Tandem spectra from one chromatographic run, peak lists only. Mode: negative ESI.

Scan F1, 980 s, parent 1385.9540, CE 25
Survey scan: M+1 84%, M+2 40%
253.218 (100), 152.995 (64), 267.234 (41), 281.250 (38), 78.958 (36), 389.211 (30), 1385.949 (19), 657.453 (15), 279.234 (13), 671.473 (12), 407.224 (11), 403.228 (10), 241.218 (8), 301.953 (8)

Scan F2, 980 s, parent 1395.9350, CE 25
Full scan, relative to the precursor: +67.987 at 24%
253.218 (100), 1395.935 (72), 281.250 (60), 152.996 (38), 255.234 (36), 389.211 (23), 227.202 (23), 803.424 (22), 829.443 (17), 78.958 (10), 363.196 (9), 417.241 (8), 801.413 (8), 831.462 (5)

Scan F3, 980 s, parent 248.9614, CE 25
112.985 (100), 215.905 (4), 180.975 (3)

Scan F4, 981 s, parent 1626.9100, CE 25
215.011 (100), 1422.955 (80), 1221.901 (65), 1558.547 (62), 81.195 (62), 612.369 (61), 762.999 (60), 94.483 (60), 232.454 (55), 210.905 (55)

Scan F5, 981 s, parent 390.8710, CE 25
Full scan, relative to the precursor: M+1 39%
202.929 (100), 362.882 (28), 387.857 (28), 204.647 (26), 261.432 (25), 78.176 (24), 157.450 (24)

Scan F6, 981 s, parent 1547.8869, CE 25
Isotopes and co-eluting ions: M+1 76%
899.991 (100), 487.767 (96), 1538.365 (92), 903.111 (91), 798.796 (88), 136.809 (88), 109.026 (87), 90.460 (85), 508.933 (84), 333.513 (82), 170.256 (81), 115.462 (79), 535.945 (77)

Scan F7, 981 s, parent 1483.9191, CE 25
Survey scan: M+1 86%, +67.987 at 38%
436.995 (100), 344.947 (76), 891.413 (74), 1483.915 (48), 253.219 (35), 288.920 (34), 326.936 (32), 362.958 (25), 1431.087 (23), 281.250 (22), 1048.391 (20), 433.010 (19), 880.105 (19), 213.153 (18)

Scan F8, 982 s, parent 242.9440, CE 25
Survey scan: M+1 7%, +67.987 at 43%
174.956 (100), 146.961 (24)

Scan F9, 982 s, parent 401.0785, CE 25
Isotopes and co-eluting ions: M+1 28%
331.110 (100), 357.090 (71), 313.099 (48), 215.128 (34), 301.948 (19), 113.103 (16)

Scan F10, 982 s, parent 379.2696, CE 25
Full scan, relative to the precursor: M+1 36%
174.956 (100), 276.037 (18), 150.254 (18), 78.596 (17), 107.951 (16), 80.173 (16), 113.752 (15), 106.662 (15)

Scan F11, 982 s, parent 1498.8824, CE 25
281.250 (100), 279.233 (64), 251.140 (46), 1145.480 (45), 436.480 (45), 379.941 (42), 576.714 (41), 942.481 (41), 1133.716 (41), 815.590 (40), 90.934 (38), 539.560 (38)

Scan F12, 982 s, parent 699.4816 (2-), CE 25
281.249 (100), 253.218 (46), 389.211 (18), 860.195 (15), 254.223 (14), 530.122 (13), 1067.003 (12), 143.346 (12), 253.963 (12), 152.995 (11), 95.359 (11), 135.354 (10)

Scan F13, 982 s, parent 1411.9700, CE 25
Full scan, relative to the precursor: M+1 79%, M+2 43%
152.995 (100), 253.218 (92), 279.234 (83), 267.234 (72), 281.250 (68), 78.958 (66), 415.227 (37), 389.210 (31), 1411.962 (23), 403.226 (19), 697.485 (15), 685.478 (15), 683.466 (15), 417.239 (13)

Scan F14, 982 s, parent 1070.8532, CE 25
301.949 (100), 303.235 (92), 329.251 (69), 378.177 (53), 692.172 (50), 416.229 (45)

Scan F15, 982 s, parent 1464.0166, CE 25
279.233 (100), 152.995 (97), 281.250 (79), 253.218 (67), 78.958 (47), 267.234 (45), 1395.926 (40), 305.250 (31), 415.227 (27), 389.210 (18), 255.234 (17), 721.487 (14), 484.007 (13), 364.302 (13)

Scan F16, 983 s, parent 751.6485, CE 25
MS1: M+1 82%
589.708 (100), 105.659 (90), 277.534 (85), 92.395 (84), 177.892 (79), 118.089 (72)

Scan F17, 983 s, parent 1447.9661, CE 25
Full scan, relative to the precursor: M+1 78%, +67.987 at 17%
281.250 (100), 253.218 (78), 279.234 (72), 1447.964 (56), 152.996 (40), 829.448 (29), 855.461 (27), 389.212 (21), 415.227 (18), 78.958 (17), 417.243 (11), 1183.733 (4), 254.947 (3), 827.436 (3)

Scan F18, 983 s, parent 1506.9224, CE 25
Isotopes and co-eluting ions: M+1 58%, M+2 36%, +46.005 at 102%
253.219 (100), 217.837 (92), 158.371 (78), 181.880 (76), 203.726 (72), 151.581 (70), 139.211 (62)

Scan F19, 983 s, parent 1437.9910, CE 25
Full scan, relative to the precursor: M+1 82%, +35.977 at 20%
279.234 (100), 152.996 (96), 281.250 (79), 253.218 (70), 267.235 (57), 78.958 (42), 415.227 (32), 389.214 (18), 403.229 (16), 417.244 (13), 695.468 (12), 683.469 (12), 433.239 (11), 305.248 (9)

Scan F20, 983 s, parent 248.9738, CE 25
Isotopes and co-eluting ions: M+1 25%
248.974 (100), 112.985 (10)

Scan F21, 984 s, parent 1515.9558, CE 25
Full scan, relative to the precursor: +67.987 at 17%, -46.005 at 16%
279.233 (100), 281.250 (99), 253.218 (76), 1447.981 (75), 855.460 (46), 152.996 (41), 301.906 (39), 829.451 (37), 415.225 (31), 389.213 (21), 188.802 (19), 112.588 (18), 463.956 (18), 709.673 (17)

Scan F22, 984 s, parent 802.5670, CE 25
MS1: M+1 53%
281.250 (100), 253.218 (78), 620.406 (77), 176.884 (77), 567.820 (74)

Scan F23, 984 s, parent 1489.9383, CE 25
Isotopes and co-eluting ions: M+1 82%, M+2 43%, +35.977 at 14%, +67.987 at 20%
253.218 (100), 281.250 (79), 1421.948 (60), 152.996 (35), 829.441 (30), 389.213 (26), 279.234 (11), 78.958 (9), 661.921 (9), 698.846 (9), 205.916 (7), 118.035 (7), 85.055 (6)

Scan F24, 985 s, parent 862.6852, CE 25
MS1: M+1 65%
847.664 (100), 862.691 (69), 248.106 (29), 832.630 (29), 233.081 (26), 419.769 (26)

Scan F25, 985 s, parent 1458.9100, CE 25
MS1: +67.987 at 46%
528.893 (100), 170.113 (94), 241.073 (84)

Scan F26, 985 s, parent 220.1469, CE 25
220.147 (100), 87.339 (10), 139.927 (9), 207.445 (9)

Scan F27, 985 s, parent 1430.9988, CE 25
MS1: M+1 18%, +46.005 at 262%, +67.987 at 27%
282.252 (100), 152.996 (85), 78.958 (82), 281.247 (76), 254.222 (76), 280.238 (67), 253.218 (67), 279.234 (59), 215.990 (56), 153.998 (36), 283.257 (32), 255.223 (30), 589.888 (29), 646.802 (29)

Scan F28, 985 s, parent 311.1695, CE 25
311.169 (100), 174.956 (53), 223.041 (15), 267.031 (9), 301.953 (9), 146.961 (7), 241.051 (6), 198.222 (4), 106.953 (3)

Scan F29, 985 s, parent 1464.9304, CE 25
152.996 (100), 281.249 (97), 279.234 (91), 253.217 (56), 78.958 (48), 267.235 (39), 216.130 (29), 305.251 (25), 369.258 (18), 532.884 (18), 427.226 (18), 280.238 (18), 856.539 (18), 415.227 (17)

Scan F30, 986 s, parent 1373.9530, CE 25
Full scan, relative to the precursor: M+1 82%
253.218 (100), 152.996 (69), 281.250 (55), 255.234 (52), 78.958 (43), 389.212 (34), 227.202 (22), 1373.953 (21), 645.453 (19), 391.227 (19), 671.469 (19), 417.242 (12), 407.222 (12), 673.484 (11)

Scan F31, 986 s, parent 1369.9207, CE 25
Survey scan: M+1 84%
253.218 (100), 403.722 (90), 389.731 (86), 858.639 (81), 103.104 (81), 292.752 (79)

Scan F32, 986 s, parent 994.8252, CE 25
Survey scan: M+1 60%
281.250 (100), 994.831 (44), 100.062 (17), 122.208 (16)

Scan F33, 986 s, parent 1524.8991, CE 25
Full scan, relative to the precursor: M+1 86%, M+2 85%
922.913 (100), 406.799 (93), 830.183 (90), 1201.702 (90), 222.239 (87), 209.868 (82), 85.996 (81), 125.964 (79), 99.482 (78), 89.427 (77), 140.259 (75)

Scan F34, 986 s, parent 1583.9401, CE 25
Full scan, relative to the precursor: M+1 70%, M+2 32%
281.249 (100), 253.217 (62), 240.871 (53), 1323.145 (52), 402.649 (51), 207.930 (50), 279.234 (49), 526.702 (48), 278.880 (46), 171.619 (44), 86.424 (43), 76.785 (40)

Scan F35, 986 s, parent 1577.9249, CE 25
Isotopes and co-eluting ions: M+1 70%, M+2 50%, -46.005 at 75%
301.949 (100), 1443.637 (68), 1273.280 (65), 986.548 (63), 600.124 (63), 156.626 (60), 712.938 (55), 290.641 (52), 200.558 (51), 84.693 (51), 146.859 (50), 305.740 (49)

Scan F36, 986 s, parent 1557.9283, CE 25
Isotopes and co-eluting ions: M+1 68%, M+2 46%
253.218 (100), 281.249 (91), 1421.936 (71), 339.380 (60), 771.635 (60), 401.529 (53), 126.396 (49), 170.126 (47), 217.510 (46), 156.094 (46), 169.425 (43), 142.248 (41)

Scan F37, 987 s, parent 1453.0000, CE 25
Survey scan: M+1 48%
279.234 (100), 281.250 (61), 152.995 (60), 78.958 (38), 415.227 (34), 280.237 (28), 697.484 (22), 698.488 (21), 282.253 (18), 1452.998 (13), 433.238 (13), 416.230 (12), 417.242 (10), 96.969 (4)

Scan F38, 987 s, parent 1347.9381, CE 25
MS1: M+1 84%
255.234 (100), 152.996 (77), 253.218 (73), 227.202 (59), 78.958 (48), 391.226 (46), 281.250 (33), 1347.934 (27), 645.454 (23), 215.793 (18), 363.195 (15), 673.476 (15), 1235.103 (13), 409.240 (12)

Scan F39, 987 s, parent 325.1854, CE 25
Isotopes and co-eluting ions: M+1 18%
325.185 (100), 95.109 (3), 252.127 (3)

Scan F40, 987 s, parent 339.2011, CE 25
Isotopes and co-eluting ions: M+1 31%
339.201 (100), 301.952 (13), 205.984 (6), 198.117 (6), 202.761 (5)

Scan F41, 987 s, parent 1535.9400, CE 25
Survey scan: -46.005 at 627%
890.035 (100), 502.733 (69), 126.539 (67), 115.924 (59)

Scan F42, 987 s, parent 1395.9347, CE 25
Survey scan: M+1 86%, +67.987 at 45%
253.217 (100), 255.235 (62), 281.250 (60), 1395.942 (52), 152.996 (31), 389.210 (20), 801.410 (19), 749.828 (17), 307.730 (17), 78.958 (17), 77.933 (15), 280.060 (14), 394.283 (14)

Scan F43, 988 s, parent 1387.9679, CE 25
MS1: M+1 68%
253.218 (100), 152.995 (73), 281.250 (59), 78.958 (55), 269.250 (47), 389.213 (45), 241.217 (27), 1387.970 (25), 671.473 (20), 267.233 (19), 659.471 (18), 417.244 (16), 407.221 (15), 308.033 (12)

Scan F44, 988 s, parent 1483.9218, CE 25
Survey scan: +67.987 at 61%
891.422 (100), 301.953 (81), 1483.933 (52), 344.947 (48), 1185.525 (46), 436.994 (45), 765.348 (44), 952.208 (44), 1081.855 (42), 914.814 (42), 78.959 (41), 159.974 (39), 367.754 (37)

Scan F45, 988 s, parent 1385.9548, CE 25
253.217 (100), 152.996 (49), 267.234 (44), 78.958 (38), 281.249 (37), 389.211 (36), 657.454 (26), 746.900 (17), 174.089 (17), 193.142 (16), 165.927 (16), 354.686 (16)

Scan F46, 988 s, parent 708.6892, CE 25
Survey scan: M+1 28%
416.310 (100), 94.641 (98), 142.525 (92), 102.534 (92), 166.964 (91)

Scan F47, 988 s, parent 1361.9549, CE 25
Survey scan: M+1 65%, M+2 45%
152.996 (100), 78.958 (63), 253.219 (56), 767.440 (45), 281.249 (43), 484.774 (38), 188.118 (36), 694.403 (35), 227.203 (35), 270.132 (34), 479.378 (34), 519.688 (32)

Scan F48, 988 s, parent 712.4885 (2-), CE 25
281.250 (100), 279.234 (43), 253.218 (40), 436.118 (19), 1099.205 (19), 370.908 (18), 168.883 (17), 130.630 (17), 172.652 (17), 145.228 (17), 110.974 (16)

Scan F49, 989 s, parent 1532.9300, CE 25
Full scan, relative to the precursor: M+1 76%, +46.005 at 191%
281.250 (100), 217.834 (96), 279.231 (92), 146.678 (85), 1160.277 (84), 1495.604 (81), 114.554 (76), 127.771 (75), 279.330 (75), 120.457 (72), 86.313 (71), 150.561 (70), 225.412 (69), 301.908 (69)

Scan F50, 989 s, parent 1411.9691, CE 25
253.219 (100), 279.234 (99), 152.996 (90), 267.235 (85), 281.250 (70), 78.958 (61), 389.214 (33), 1411.948 (32), 255.234 (29), 403.227 (22), 657.453 (21), 738.064 (20), 415.228 (20), 320.225 (19)

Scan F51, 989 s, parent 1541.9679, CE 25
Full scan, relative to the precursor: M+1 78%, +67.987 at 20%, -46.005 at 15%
279.235 (100), 281.250 (86), 1473.966 (53), 855.459 (36), 152.995 (28), 107.888 (17), 329.795 (16), 150.874 (16), 126.808 (15), 112.777 (14), 79.518 (13), 129.268 (13), 95.265 (13)

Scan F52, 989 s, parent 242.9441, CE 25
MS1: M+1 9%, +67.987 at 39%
174.956 (100), 146.961 (25), 189.008 (3)

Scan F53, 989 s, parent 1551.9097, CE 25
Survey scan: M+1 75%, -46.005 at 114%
406.406 (100), 1396.662 (96), 891.397 (95), 88.944 (93), 152.546 (91), 200.885 (89), 117.931 (80), 205.502 (78), 152.996 (72), 77.952 (71), 150.886 (69)

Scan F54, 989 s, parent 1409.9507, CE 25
215.139 (100), 253.219 (68), 301.948 (64), 267.233 (59), 1010.393 (52), 203.892 (48)

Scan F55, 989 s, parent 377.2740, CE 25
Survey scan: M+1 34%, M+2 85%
120.577 (100), 97.927 (88), 167.703 (77)

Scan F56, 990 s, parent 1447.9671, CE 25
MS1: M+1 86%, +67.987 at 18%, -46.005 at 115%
281.250 (100), 279.234 (69), 253.218 (63), 1447.968 (60), 152.996 (38), 829.445 (22), 855.459 (21), 415.228 (15), 417.244 (13), 389.211 (13), 78.958 (10), 255.234 (7), 827.437 (4), 857.475 (4)

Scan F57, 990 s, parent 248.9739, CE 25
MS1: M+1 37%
248.974 (100), 112.985 (20)

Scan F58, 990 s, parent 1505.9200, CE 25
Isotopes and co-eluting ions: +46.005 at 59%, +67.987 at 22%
253.219 (100), 281.249 (96), 301.950 (61), 152.996 (58), 279.233 (57), 1447.975 (47), 292.795 (44), 163.344 (43), 222.940 (42), 202.046 (37), 167.356 (37), 135.958 (33)

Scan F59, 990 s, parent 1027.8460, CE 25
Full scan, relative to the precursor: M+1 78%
967.827 (100), 301.950 (47), 683.548 (37), 669.533 (34), 168.043 (27), 633.056 (25), 311.802 (25), 408.661 (24), 520.034 (24)

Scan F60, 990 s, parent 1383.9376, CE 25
106.675 (100), 639.856 (92), 161.323 (83), 134.436 (81), 85.039 (78), 382.897 (77), 93.460 (75)

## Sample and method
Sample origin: Homo sapiens
Acquired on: ABI Sciex 6600 TripleTOF
This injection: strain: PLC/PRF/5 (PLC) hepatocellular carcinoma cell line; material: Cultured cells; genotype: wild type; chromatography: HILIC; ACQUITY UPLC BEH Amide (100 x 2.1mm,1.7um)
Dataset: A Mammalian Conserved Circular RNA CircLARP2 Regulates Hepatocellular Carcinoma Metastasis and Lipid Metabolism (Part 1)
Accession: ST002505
